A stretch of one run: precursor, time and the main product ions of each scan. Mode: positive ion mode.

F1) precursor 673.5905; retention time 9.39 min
673.592:100, 369.351:67, 367.338:10, 305.251:5

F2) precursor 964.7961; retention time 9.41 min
947.806:11, 947.767:5, 929.754:100, 686.558:28, 686.438:9, 685.549:10, 685.431:6, 665.497:4, 647.505:13, 645.486:19, 619.486:5, 603.536:58, 601.516:10, 309.228:7, 267.214:4

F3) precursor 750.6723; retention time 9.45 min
750.665:100, 715.699:1, 563.501:2, 561.492:2, 549.489:27, 533.456:2, 521.452:4, 507.443:3, 505.425:3, 493.427:7, 491.419:2, 479.413:7, 477.393:8, 467.406:1, 463.384:1, 453.401:3, 451.381:5, 88.113:13

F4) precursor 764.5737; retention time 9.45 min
764.572:89, 747.652:11, 603.534:5, 579.536:54, 577.525:5, 575.509:33, 547.471:90, 521.463:47, 519.441:50, 507.439:5, 493.426:100, 491.411:18, 467.413:39, 465.395:44, 102.128:13

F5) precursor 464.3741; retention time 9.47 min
464.378:100, 447.109:13, 343.019:6, 149.023:4, 74.098:81

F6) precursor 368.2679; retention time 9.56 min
368.271:54, 323.304:10, 90.120:10, 89.116:47, 88.113:100

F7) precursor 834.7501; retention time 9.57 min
817.708:13, 817.677:9, 603.536:45, 577.526:53, 575.506:76, 561.445:9, 561.351:5, 549.487:42, 547.475:16, 523.475:100, 521.461:8, 184.075:6, 88.113:26

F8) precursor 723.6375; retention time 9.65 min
723.632:100, 706.704:1, 688.678:2, 663.452:20, 641.511:1, 608.571:2, 607.393:4, 607.370:2, 495.264:2, 439.192:1, 59.064:2

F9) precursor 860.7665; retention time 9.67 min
843.707:23, 577.519:16, 575.499:12, 551.505:6, 549.488:100

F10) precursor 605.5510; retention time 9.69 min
605.549:100, 587.619:3, 573.597:2, 555.558:2, 297.127:3, 279.140:2, 279.111:3, 265.253:2, 223.048:2, 147.117:1

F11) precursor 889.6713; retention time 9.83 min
889.675:100, 872.752:2, 823.672:1, 604.546:2, 602.521:16, 601.521:6, 590.481:1, 578.527:1, 576.530:1, 576.502:2, 575.516:1, 574.484:1, 89.114:1, 88.112:7

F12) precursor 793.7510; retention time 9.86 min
791.176:4, 776.685:8, 604.541:20, 603.533:6, 578.522:22, 577.519:8, 576.509:96, 575.506:36, 550.492:18, 549.490:8, 548.478:52, 547.474:23, 524.478:7, 522.461:36, 521.458:19, 520.446:97, 519.443:52, 496.447:100, 495.442:63, 494.432:37, 493.428:24, 492.415:9, 491.409:6, 263.237:4

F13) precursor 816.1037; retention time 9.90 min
798.786:12, 797.699:8, 758.567:15, 563.510:13, 545.450:13, 535.465:16, 521.472:12, 519.438:9, 496.458:6, 185.079:7, 184.073:100

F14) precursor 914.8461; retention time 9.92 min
897.759:23, 615.500:7, 603.536:100, 601.519:29, 599.505:5, 88.113:19

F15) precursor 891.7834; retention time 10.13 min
874.760:41, 618.516:5, 606.557:10, 604.536:23, 603.540:13, 580.541:48, 579.536:22, 578.522:100, 577.519:48, 576.515:21, 575.503:8, 89.116:9, 88.113:79

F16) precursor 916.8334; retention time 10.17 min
916.825:100, 899.772:6, 617.518:1, 612.612:1, 605.551:27, 603.537:9, 601.520:2, 88.113:12

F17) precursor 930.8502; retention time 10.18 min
930.840:100, 913.743:2, 912.882:1, 648.625:1, 601.521:1, 102.128:12, 88.113:1, 74.098:2

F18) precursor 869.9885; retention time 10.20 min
855.741:100, 853.765:23, 852.727:61, 852.698:23, 851.741:6, 811.598:6, 613.505:20, 599.520:34, 599.491:7, 597.501:38, 589.630:24, 589.610:24, 588.607:85, 587.608:42, 575.521:24, 575.494:19, 573.494:10, 573.468:7, 548.466:7, 266.273:33, 265.266:16, 264.276:18, 233.185:9

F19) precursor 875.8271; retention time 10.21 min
872.990:5, 858.758:84, 840.739:11, 604.531:12, 603.527:14, 602.515:74, 601.512:77, 600.510:39, 599.503:8, 580.529:20, 579.527:27, 578.516:88, 577.512:100, 576.506:75, 575.499:42, 574.492:17

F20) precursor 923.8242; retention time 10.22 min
920.838:8, 906.765:77, 888.757:7, 650.525:52, 649.523:22, 628.537:7, 626.524:33, 625.519:15, 624.510:47, 623.503:23, 622.493:9, 604.540:36, 603.536:18, 602.525:53, 601.520:30, 600.510:5, 578.523:100, 577.520:66, 576.509:73, 575.504:46, 340.294:4, 339.289:8, 337.272:5, 314.267:6, 313.263:10, 312.240:5, 311.238:7, 287.237:5

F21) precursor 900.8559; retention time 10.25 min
897.920:6, 883.767:100, 865.756:15, 627.527:22, 626.522:13, 625.520:4, 605.541:38, 604.538:34, 603.526:88, 602.523:80, 601.512:91, 600.507:74, 599.502:33, 598.491:8, 579.525:5, 578.523:4, 577.511:16, 576.508:15, 575.503:7, 340.293:4, 339.288:4

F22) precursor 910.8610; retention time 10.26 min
893.762:40, 892.850:100, 828.714:12, 637.518:11, 630.618:8, 625.521:12, 623.503:25, 613.517:21, 612.607:16, 611.504:20, 591.534:20, 589.521:94, 577.518:12, 563.505:14, 339.293:4, 327.289:4, 287.239:8, 269.227:5, 262.253:9, 203.180:4

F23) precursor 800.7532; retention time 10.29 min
800.755:100, 782.671:3, 583.560:1, 582.552:3, 581.530:1, 579.539:3, 555.519:9, 554.509:13, 553.520:4, 553.502:4, 552.521:1, 552.502:3, 551.508:7, 551.486:3, 527.489:15, 526.480:25, 525.479:19, 524.484:4, 524.463:3, 523.476:9, 498.445:6, 497.452:1, 393.301:2, 184.074:2

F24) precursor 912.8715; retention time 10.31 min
895.777:62, 894.871:13, 894.838:6, 877.757:5, 854.723:6, 632.641:14, 630.617:7, 627.533:15, 625.519:11, 617.552:11, 615.536:100, 613.520:37, 603.532:7, 601.520:24, 599.505:50, 589.523:16, 587.507:9

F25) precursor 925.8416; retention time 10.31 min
922.851:6, 908.783:100, 890.773:9, 652.541:70, 651.538:32, 628.542:32, 627.538:15, 626.525:71, 625.522:39, 604.541:49, 603.538:28, 602.525:21, 601.521:12, 578.524:48, 577.522:31, 576.510:30, 575.506:19, 340.295:5, 339.291:8, 314.261:7, 313.258:12, 287.237:5

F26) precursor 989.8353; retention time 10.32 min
989.833:100, 931.768:6, 930.716:8, 929.716:98, 904.736:5, 652.541:4

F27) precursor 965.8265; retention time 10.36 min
965.828:100, 921.731:1, 907.802:1, 905.741:2, 905.723:1, 880.739:19, 864.750:1, 59.063:3

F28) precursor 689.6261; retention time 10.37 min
370.357:100, 369.354:50

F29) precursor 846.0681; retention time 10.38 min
828.814:13, 827.827:39, 758.574:100, 600.511:89, 577.509:44, 575.517:22, 574.497:11, 573.484:43, 563.482:43, 549.480:85, 548.587:18, 548.495:35, 547.506:42, 546.577:92, 265.268:7, 121.098:10

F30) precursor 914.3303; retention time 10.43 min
914.329:100, 896.874:2, 895.865:6, 613.895:7, 612.885:16, 611.880:27, 610.875:35, 609.867:30, 608.857:3

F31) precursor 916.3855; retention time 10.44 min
614.894:5, 613.893:37, 612.887:93, 611.880:100, 610.874:11

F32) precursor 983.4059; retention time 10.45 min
983.405:100, 980.624:3, 966.681:1, 923.721:2, 923.693:1, 882.800:1, 867.715:1, 654.622:6, 627.547:2, 605.533:3, 604.561:3, 603.519:2, 602.530:1, 600.524:1, 355.067:1, 100.111:3, 88.112:14

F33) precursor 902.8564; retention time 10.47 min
899.924:6, 885.786:68, 867.775:10, 629.545:26, 628.540:20, 627.532:5, 607.557:15, 606.556:12, 605.544:77, 604.540:67, 603.530:100, 602.525:79, 601.516:58, 600.509:31, 599.506:9, 579.527:19, 578.524:21, 577.517:12, 552.506:4

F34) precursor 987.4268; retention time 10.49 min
987.439:100, 929.783:2, 927.756:4, 905.795:8, 905.759:50, 829.758:4, 829.733:5, 829.708:6, 825.803:3, 102.125:2, 88.111:9

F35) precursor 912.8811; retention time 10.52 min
895.793:12, 895.759:9, 894.871:53, 830.733:10, 632.633:100, 630.636:7, 630.611:17, 628.594:4, 625.534:4, 615.536:18, 614.642:11, 614.615:6, 613.527:8, 603.536:7, 601.513:6, 599.511:11, 591.535:31, 589.513:8, 565.514:17, 544.504:6, 264.270:19

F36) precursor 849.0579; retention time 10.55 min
831.749:4, 603.560:4, 603.532:9, 577.521:28, 575.501:100, 551.503:35, 549.489:43

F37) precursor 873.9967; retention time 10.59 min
856.864:13, 856.782:17, 856.749:27, 616.651:4, 603.533:8, 602.531:14, 602.507:7, 601.528:11, 600.508:62, 599.508:21, 578.546:7, 578.509:7, 577.513:16, 576.606:9, 576.506:100, 575.508:50, 574.491:20, 573.495:9, 573.468:7, 552.505:9, 265.271:8, 263.242:4

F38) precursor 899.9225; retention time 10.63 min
899.928:48, 882.901:5, 882.868:5, 882.800:34, 882.755:55, 626.539:6, 625.522:21, 616.634:11, 604.565:6, 604.531:21, 603.555:10, 602.531:100, 601.550:15, 601.520:38, 600.613:10, 600.529:34, 600.508:47, 599.513:43, 578.523:57, 577.514:16, 576.505:8, 575.521:15, 339.298:7, 265.273:8, 264.265:9, 135.119:4

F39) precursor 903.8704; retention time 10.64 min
900.937:4, 886.801:29, 868.788:5, 630.558:14, 629.553:6, 606.556:62, 605.554:40, 604.540:100, 603.537:73, 602.526:68, 601.522:44, 578.525:7, 577.522:4, 576.508:5

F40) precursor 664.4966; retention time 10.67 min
647.548:8, 608.399:25, 552.339:22, 496.261:25, 369.352:100, 367.336:8

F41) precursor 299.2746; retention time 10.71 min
299.276:89, 282.174:12, 281.249:11, 243.064:48, 229.195:5, 189.162:7, 187.001:100, 180.981:8, 153.013:7, 151.027:8, 150.028:6, 149.028:7, 135.116:5, 133.106:6, 130.937:75, 96.951:8, 88.111:4, 57.075:4

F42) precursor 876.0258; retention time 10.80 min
858.793:5, 858.758:11, 604.550:5, 604.531:5, 603.537:14, 602.526:100, 601.520:37, 578.523:78, 577.518:46, 576.506:90, 575.507:44

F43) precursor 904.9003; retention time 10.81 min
901.946:5, 887.808:14, 631.567:25, 607.564:32, 605.550:100, 603.535:79, 577.521:18, 575.506:9, 265.253:5

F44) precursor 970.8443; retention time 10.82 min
962.836:12, 953.901:6, 953.838:53, 912.806:8, 910.805:17, 885.810:5, 869.781:5, 697.586:4, 675.636:6, 673.616:100, 671.596:81, 603.524:10, 601.516:58, 599.503:20, 575.515:6, 361.307:6

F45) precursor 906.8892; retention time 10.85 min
889.817:6, 633.580:33, 632.568:6, 609.572:17, 608.571:15, 607.561:100, 606.556:71, 605.545:84, 604.540:60, 603.536:17, 577.518:37

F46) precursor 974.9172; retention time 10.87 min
974.917:100, 971.694:1, 957.826:1, 956.933:1, 956.861:1, 914.809:1, 873.775:14, 872.784:5, 603.540:2, 88.112:9

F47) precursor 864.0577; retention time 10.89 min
846.802:27, 604.543:5, 590.561:100, 589.557:42, 578.526:21, 577.521:12, 564.544:93, 563.541:47

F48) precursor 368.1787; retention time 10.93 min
368.180:5, 333.283:6, 323.320:12, 102.127:5, 90.115:10, 89.115:52, 88.112:100

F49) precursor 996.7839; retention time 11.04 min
996.786:100, 979.879:4, 979.849:2, 938.826:23, 914.815:2, 911.811:30, 699.639:5, 697.629:3, 601.516:2, 599.498:2, 597.486:1

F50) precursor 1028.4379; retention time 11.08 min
1028.440:100, 761.032:7, 760.014:4, 636.936:2, 635.940:59, 634.937:37, 633.904:3

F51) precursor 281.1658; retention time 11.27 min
281.165:25, 207.093:22, 206.091:7, 205.086:4, 151.028:100, 150.027:71, 149.023:55

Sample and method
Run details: method: reversed-phase LC-MS positive mode QTOF; run type: pooled QC
Project: Metabolomics Workbench ST000743 - GNPS - Metabolomics of bariatric weight loss
Accession: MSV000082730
